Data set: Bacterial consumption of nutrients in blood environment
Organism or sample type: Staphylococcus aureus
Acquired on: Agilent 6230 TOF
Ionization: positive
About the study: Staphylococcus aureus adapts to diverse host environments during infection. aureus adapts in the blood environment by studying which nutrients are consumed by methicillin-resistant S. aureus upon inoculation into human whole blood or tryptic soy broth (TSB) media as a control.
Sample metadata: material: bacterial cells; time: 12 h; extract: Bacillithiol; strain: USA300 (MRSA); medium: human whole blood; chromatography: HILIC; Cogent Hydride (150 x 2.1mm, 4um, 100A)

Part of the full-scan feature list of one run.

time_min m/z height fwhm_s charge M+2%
13.18 713.392 8.5e3 24 - -
13.18 338.685 8.4e3 5 - -
13.18 74.526 8.0e3 8 - -
13.18 466.260 8.0e3 6 - -
13.20 621.860 3.7e4 8 2 -
13.20 144.125 2.6e4 11 - -
13.20 237.099 2.1e4 7 - -
13.20 649.675 1.5e4 9 3 -
13.20 239.185 1.5e4 25 - -
13.20 285.086 1.2e4 19 - -
13.20 232.112 8.0e3 12 - -
13.20 556.281 8.0e3 30 - -
13.22 252.168 4.9e4 9 2 -
13.22 168.448 4.4e4 7 3 -
13.22 408.566 4.0e4 9 3 -
13.22 182.120 2.6e4 11 - -
13.22 379.238 1.9e4 11 - -
13.22 612.340 1.7e4 8 2 -
13.22 199.645 1.2e4 9 - -
13.22 551.283 9.3e3 7 - -
13.22 173.178 9.0e3 5 - -
13.22 254.109 8.4e3 22 - -
13.22 153.074 7.8e3 16 - -
13.23 307.099 1.8e4 24 - -
13.23 283.107 1.4e4 6 - -
13.23 679.361 1.4e4 12 2 -
13.23 409.244 1.3e4 8 - -
13.23 1081.065 9.9e3 11 2 -
13.23 187.198 9.6e3 6 - -
13.23 292.248 9.5e3 7 - -
13.23 188.194 8.1e3 9 - -
13.25 656.877 4.5e4 8 - -
13.25 552.287 1.4e4 13 - -
13.25 322.195 1.3e4 13 - -
13.25 675.850 1.1e4 6 - -
13.25 552.034 1.0e4 10 - -
13.25 678.857 9.4e3 5 - -
13.27 438.258 4.2e4 8 - -
13.27 428.291 2.8e4 12 - -
13.27 667.866 2.6e4 10 2 -
13.27 550.781 2.3e4 12 - -
13.27 550.531 1.9e4 12 2 -
13.27 214.652 1.9e4 12 - -
13.27 195.158 1.6e4 12 - -
13.27 310.210 1.4e4 22 - -
13.27 236.097 1.4e4 22 - -
13.27 365.175 1.0e4 7 - -
13.27 265.175 9.1e3 12 - -
13.27 735.710 8.9e3 8 3 -
13.27 246.126 8.7e3 10 - -
13.28 265.110 2.9e4 154 - -
13.28 229.122 2.2e4 118 - -
13.28 489.588 1.4e4 9 3 -
13.28 408.274 1.4e4 6 - -
13.28 728.378 1.3e4 11 3 -
13.28 733.702 1.2e4 9 3 -
13.30 219.123 2.7e4 8 3 -
13.30 952.396 1.4e4 39 - -
13.30 328.179 1.2e4 6 - -
13.30 625.334 8.2e3 4 - -
13.30 438.381 8.0e3 17 - -
13.30 1041.446 7.7e3 24 - -
13.32 141.094 3.4e4 5 - -
13.32 779.783 2.3e4 21 - -
13.32 271.108 1.7e4 9 - -
13.32 307.104 1.7e4 23 - -
13.32 137.067 1.5e4 16 - -
13.32 410.990 9.9e3 72 - -
13.32 262.102 9.1e3 6 - -
13.32 594.832 9.0e3 12 - -
13.32 258.232 8.6e3 7 - -
13.32 246.237 8.4e3 5 - -
13.33 245.237 4.0e4 9 - -
13.33 285.091 1.3e4 10 - -
13.33 430.566 1.2e4 10 - -
13.33 132.103 1.2e4 18 - -
13.33 196.086 1.1e4 15 - -
13.33 365.172 9.9e3 9 - -
13.33 309.133 9.4e3 13 - -
13.33 656.330 7.9e3 7 - -
13.35 395.907 4.2e4 9 3 -
13.35 280.496 1.9e4 7 3 -
13.35 593.350 1.3e4 7 - -
13.35 645.336 1.1e4 10 - -
13.35 270.232 8.3e3 5 - -
13.37 857.463 2.4e4 6 - -
13.37 419.926 2.1e4 5 - -
13.37 178.126 2.1e4 69 - -
13.37 123.017 2.0e4 10 - -
13.37 407.279 1.8e4 8 - -
13.37 420.248 1.6e4 8 - -
13.37 454.246 1.6e4 10 3 -
13.37 76.037 1.5e4 5 - -
13.37 233.076 1.5e4 16 - -
13.37 246.065 1.5e4 15 - -
13.37 443.265 1.4e4 6 - -
13.37 714.886 1.4e4 13 - -
13.37 196.090 1.2e4 24 - -
13.37 317.119 1.1e4 13 - -
13.37 430.905 1.1e4 8 - -
13.37 628.869 8.5e3 6 - -
13.38 419.585 2.7e4 11 - -
13.38 318.510 2.7e4 8 3 -
13.38 381.254 1.1e4 7 - -
13.38 477.260 1.0e4 6 - -
13.38 186.131 8.9e3 7 - -
13.38 200.034 8.2e3 7 - -
13.38 165.006 7.7e3 7 - -
13.40 213.808 1.7e4 7 3 -
13.40 216.221 1.5e4 8 - -
13.40 310.207 1.4e4 16 - -
13.40 921.444 7.7e3 13 - -
13.42 477.927 1.2e4 10 3 -
13.42 327.130 1.1e4 7 - -
13.43 375.212 2.3e4 9 3 -
13.43 134.085 1.6e4 29 - -
13.43 952.732 1.1e4 33 - -
13.43 624.339 1.1e4 68 - -
13.43 144.121 9.6e3 8 - -
13.43 279.125 9.2e3 11 - -
13.43 752.649 8.8e3 6 - -
13.43 715.062 8.0e3 8 - -
13.45 281.662 1.4e4 7 - -
13.45 248.094 1.1e4 10 - -
13.45 752.398 1.0e4 11 2 -
13.45 281.914 8.7e3 4 - -
13.47 269.116 3.8e4 16 - -
13.47 242.237 2.7e4 8 - -
13.47 562.309 1.8e4 8 2 -
13.47 76.039 1.4e4 14 - -
13.47 425.294 1.4e4 13 - -
13.47 645.322 1.2e4 7 2 -
13.47 573.301 1.0e4 8 - -
13.47 585.809 8.5e3 7 - -
13.47 606.322 8.4e3 7 - -
13.48 631.341 2.8e4 12 2 -
13.48 631.095 2.1e4 13 2 -
13.48 285.101 1.1e4 8 - -
13.48 590.816 1.1e4 8 - -
13.48 394.241 1.1e4 8 - -
13.48 983.850 1.0e4 10 - -
13.48 398.234 9.8e3 11 - -
13.48 790.380 8.7e3 6 3 -
13.48 991.184 8.7e3 7 - -
13.48 595.309 8.4e3 8 - -
13.48 263.182 8.3e3 10 - -
13.48 744.127 8.1e3 6 - -
13.50 780.068 3.5e4 11 - -
13.50 637.329 3.3e4 9 2 -
13.50 777.730 3.0e4 10 3 -
13.50 417.898 2.7e4 9 3 -
13.50 451.305 2.6e4 9 - -
13.50 738.143 2.6e4 11 2 -
13.50 467.045 2.4e4 10 - -
13.50 857.396 2.3e4 7 - -
13.50 313.677 2.0e4 9 - -
13.50 580.312 1.6e4 16 2 -
13.50 787.065 1.5e4 9 3 -
13.50 648.321 1.5e4 8 2 -
13.50 580.057 1.5e4 10 - -
13.50 313.928 1.4e4 8 - -
13.50 598.510 1.2e4 8 - -
13.50 792.386 1.1e4 9 3 -
13.50 467.648 1.1e4 7 - -
13.50 747.630 1.1e4 9 - -
13.50 1147.110 9.3e3 6 2 -
13.50 984.186 9.1e3 5 - -
13.50 593.294 9.1e3 4 - -
13.50 598.106 8.8e3 5 - -
13.50 743.886 8.2e3 6 - -
13.50 743.641 7.8e3 5 - -
13.52 772.408 3.7e4 10 3 -
13.52 585.306 3.0e4 10 - -
13.52 467.250 2.8e4 11 - -
13.52 585.056 2.4e4 10 2 -
13.52 780.403 2.3e4 10 - -
13.52 581.068 1.8e4 10 - -
13.52 737.893 1.7e4 12 2 -
13.52 475.253 1.6e4 12 - -
13.52 598.310 1.5e4 11 - -
13.52 780.734 1.3e4 9 - -
13.52 579.810 1.3e4 11 - -
13.52 475.651 1.2e4 8 - -
13.52 656.311 9.1e3 7 - -
13.52 579.558 8.8e3 6 - -
13.52 841.115 8.1e3 6 3 -
13.52 397.900 8.1e3 5 - -
13.52 996.454 7.8e3 6 - -
13.53 467.447 2.0e4 11 - -
13.53 475.450 1.7e4 12 - -
13.53 785.059 1.6e4 10 3 -
13.53 590.551 8.3e3 6 - -
13.53 172.033 8.2e3 9 - -
13.55 192.046 1.8e4 29 - -
13.55 714.665 1.8e4 12 - -
13.55 313.985 8.3e3 7 - -
13.57 203.101 9.2e3 34 - -
13.57 781.413 8.8e3 5 - -
13.58 675.870 2.0e4 10 2 -
13.58 215.118 2.0e4 87 - -
13.58 686.859 1.4e4 11 2 -
13.58 132.101 1.3e4 5 - -
13.58 429.267 1.2e4 10 - -
13.58 450.923 1.1e4 7 - -
13.58 250.109 1.0e4 19 - -
13.60 422.249 3.0e4 10 - -
13.60 223.091 1.9e4 13 - -
13.60 744.370 1.4e4 16 - -
13.60 747.883 1.2e4 17 - -
13.60 222.116 1.2e4 15 - -
13.60 714.966 1.1e4 33 - -
13.60 857.854 1.0e4 37 - -
13.60 783.487 9.4e3 8 - -
13.62 421.997 3.0e4 11 2 -
13.62 271.112 1.7e4 13 - -
13.62 952.394 1.3e4 17 - -
13.62 285.098 1.2e4 7 - -
13.62 484.612 1.0e4 8 - -
13.62 744.882 8.5e3 6 - -
13.62 303.093 7.9e3 12 - -
13.63 725.404 4.7e4 10 2 -
13.63 736.395 3.0e4 10 2 -
13.63 857.463 2.8e4 20 - -
13.63 483.943 2.6e4 11 - -
13.63 194.162 2.0e4 19 - -
13.63 285.280 2.0e4 12 - -
13.63 562.322 1.7e4 11 3 -
13.63 779.960 1.2e4 49 - -
13.63 266.176 1.1e4 4 - -
13.63 262.098 8.3e3 7 - -
13.63 238.114 7.9e3 9 - -
13.63 200.029 7.8e3 12 - -
13.65 484.267 4.7e4 9 - -
13.65 363.212 2.4e4 10 2 -
13.65 363.463 1.7e4 12 - -
13.65 322.193 1.6e4 11 - -
13.65 747.384 1.4e4 16 - -
13.65 335.298 1.4e4 9 - -
13.67 614.352 2.6e4 12 3 -
13.68 461.771 1.2e4 10 - -
13.68 631.308 1.0e4 8 - -
13.68 281.145 1.0e4 6 - -
13.68 198.113 9.8e3 46 - -
13.68 213.104 9.1e3 8 - -
13.68 617.334 8.9e3 30 - -
13.68 788.874 8.8e3 11 2 -
13.68 470.505 7.9e3 7 - -
13.70 237.107 2.1e4 28 - -
13.70 755.902 1.2e4 7 2 -
13.70 478.780 1.1e4 9 - -
13.70 222.112 9.8e3 18 - -
13.70 593.561 9.4e3 9 2 -
13.70 159.009 9.2e3 12 - -
13.70 788.617 9.0e3 10 - -
13.70 470.757 8.8e3 5 - -
13.72 479.030 1.2e4 12 - -
13.72 112.553 1.1e4 18 - -
13.72 229.053 1.1e4 118 - -
13.72 593.810 1.1e4 11 - -
13.72 262.103 8.8e3 12 - -
13.72 504.540 8.6e3 7 - -
13.72 504.794 7.9e3 9 - -
13.73 756.166 1.1e4 16 - -
13.73 279.135 1.1e4 15 - -
13.73 280.193 9.2e3 10 - -
13.73 672.380 7.9e3 11 3 -
13.75 293.144 1.7e4 21 - -
13.75 952.387 1.2e4 16 - -
13.75 236.092 1.1e4 7 - -
13.75 479.280 9.0e3 10 - -
13.75 297.148 8.7e3 19 - -
13.75 113.048 8.3e3 35 - -
13.77 104.061 8.5e3 12 - -
13.78 271.108 1.7e4 26 - -
13.78 307.108 1.5e4 17 - -
13.78 309.138 1.0e4 30 - -
13.78 68.996 8.9e3 45 - -
13.78 349.312 8.1e3 10 - -
13.80 609.122 8.4e3 9 - -
13.80 529.436 8.2e3 25 - -
13.80 153.072 8.2e3 8 - -
13.81 251.121 1.9e4 48 - -
13.81 287.094 1.5e4 160 - -
13.81 512.522 8.1e3 8 - -
13.83 293.149 1.8e4 6 - -
13.83 295.208 1.7e4 52 - -
13.83 310.211 1.4e4 27 - -
13.83 232.108 9.2e3 34 - -
13.83 262.098 8.5e3 15 - -
13.83 608.703 8.1e3 10 - -
13.85 246.068 1.5e4 67 - -
13.85 248.091 1.2e4 44 - -
13.85 246.126 1.0e4 42 - -
13.85 608.921 9.2e3 9 - -
13.85 529.579 8.6e3 24 - -
13.85 781.606 8.4e3 10 - -
13.86 235.082 1.3e4 17 - -
13.86 268.252 1.2e4 18 - -
13.86 189.060 1.2e4 236 - -
13.86 486.025 9.0e3 8 - -
13.86 970.531 8.6e3 11 2 -
13.86 193.157 8.3e3 43 - -
13.86 263.174 8.2e3 25 - -
13.88 617.842 9.8e3 40 - -
13.88 608.345 8.5e3 15 - -
13.88 315.030 8.1e3 19 - -
13.88 158.998 7.9e3 7 - -
13.90 235.137 1.4e4 20 - -
13.90 205.061 1.3e4 62 - -
13.90 617.673 1.2e4 37 - -
13.90 355.964 1.0e4 10 - -
13.90 647.359 9.5e3 11 3 -
13.90 444.930 9.1e3 5 - -
13.91 285.102 1.3e4 20 - -
13.91 355.709 1.2e4 12 - -
13.91 485.775 8.4e3 7 2 -
13.93 254.238 3.2e4 13 - -
13.93 464.774 1.6e4 13 2 -
13.93 632.357 1.5e4 18 - -
13.93 632.033 1.4e4 17 - -
13.93 617.508 1.3e4 32 - -
13.93 445.289 1.2e4 13 - -
13.93 112.555 1.2e4 7 - -
13.93 279.138 1.1e4 18 - -
13.93 238.116 8.1e3 14 - -
13.95 263.090 1.4e4 16 - -
13.95 281.249 1.3e4 15 - -
13.95 281.147 1.0e4 13 - -
13.95 632.694 8.4e3 13 - -
13.95 200.030 8.1e3 7 - -
13.95 310.059 8.1e3 31 - -
13.96 198.116 1.2e4 12 - -
13.98 464.523 1.8e4 13 2 -
13.98 192.046 1.7e4 8 - -
13.98 714.882 1.5e4 39 - -
13.98 619.026 8.9e3 9 3 -
14.00 123.015 1.7e4 5 - -
14.00 196.091 1.2e4 24 - -
14.00 714.963 1.1e4 21 - -
14.00 791.421 7.8e3 13 - -
14.01 715.054 8.3e3 23 - -
14.03 176.043 7.8e3 55 - -
14.05 233.085 1.2e4 10 - -
14.05 297.149 9.2e3 6 - -
14.08 216.075 8.1e3 9 - -
14.08 277.140 7.9e3 9 - -
14.10 295.206 1.6e4 11 - -
14.10 228.199 1.1e4 137 - -
14.10 513.292 9.0e3 12 - -
14.11 450.856 1.5e4 14 - -
14.11 450.655 1.2e4 12 - -
14.11 279.142 1.2e4 10 - -
14.11 563.061 1.1e4 14 2 -
14.11 451.053 1.0e4 13 - -
14.13 779.965 1.2e4 21 - -
14.13 184.551 8.2e3 50 - -
14.15 563.314 1.4e4 13 - -
14.15 265.177 1.1e4 82 - -
14.16 233.081 1.4e4 6 - -
14.16 232.106 9.6e3 32 - -
14.16 315.032 8.0e3 6 - -
14.16 216.080 7.7e3 7 - -
14.18 192.050 1.5e4 49 - -
14.18 84.995 1.4e4 7 - -
14.18 247.193 1.4e4 24 - -
14.18 196.093 1.3e4 12 - -
14.18 151.627 9.6e3 19 - -
14.18 262.100 8.8e3 13 - -
14.21 251.124 2.2e4 21 - -
14.21 322.194 1.6e4 32 - -
14.21 203.103 8.4e3 13 - -
14.21 188.058 7.8e3 17 - -
14.23 394.249 9.9e3 47 - -
14.25 617.847 9.0e3 19 - -
14.26 203.063 1.4e4 11 - -
14.26 297.281 1.1e4 21 - -
14.26 783.490 9.1e3 9 - -
14.26 783.142 8.8e3 10 - -
14.28 269.114 4.2e4 32 - -
14.28 115.081 1.1e4 94 - -
14.28 526.283 8.8e3 7 - -
14.30 779.604 2.8e4 7 - -
14.30 857.463 2.4e4 5 - -
14.31 486.263 1.0e4 15 - -
14.31 783.502 9.8e3 35 - -
14.31 257.132 9.3e3 65 - -
14.31 310.058 7.9e3 32 - -
14.33 309.141 1.3e4 106 - -
14.33 112.553 1.2e4 23 - -
14.33 179.159 1.2e4 31 - -
14.33 262.104 9.6e3 7 - -
14.33 607.320 9.3e3 13 - -
14.35 271.112 1.9e4 103 - -
14.35 225.210 1.4e4 18 - -
14.35 263.172 9.1e3 13 - -
14.36 205.061 1.3e4 5 - -
14.36 297.154 1.0e4 11 - -
14.36 290.234 8.4e3 17 - -
14.40 249.187 8.6e3 13 - -
14.40 188.063 8.3e3 8 - -
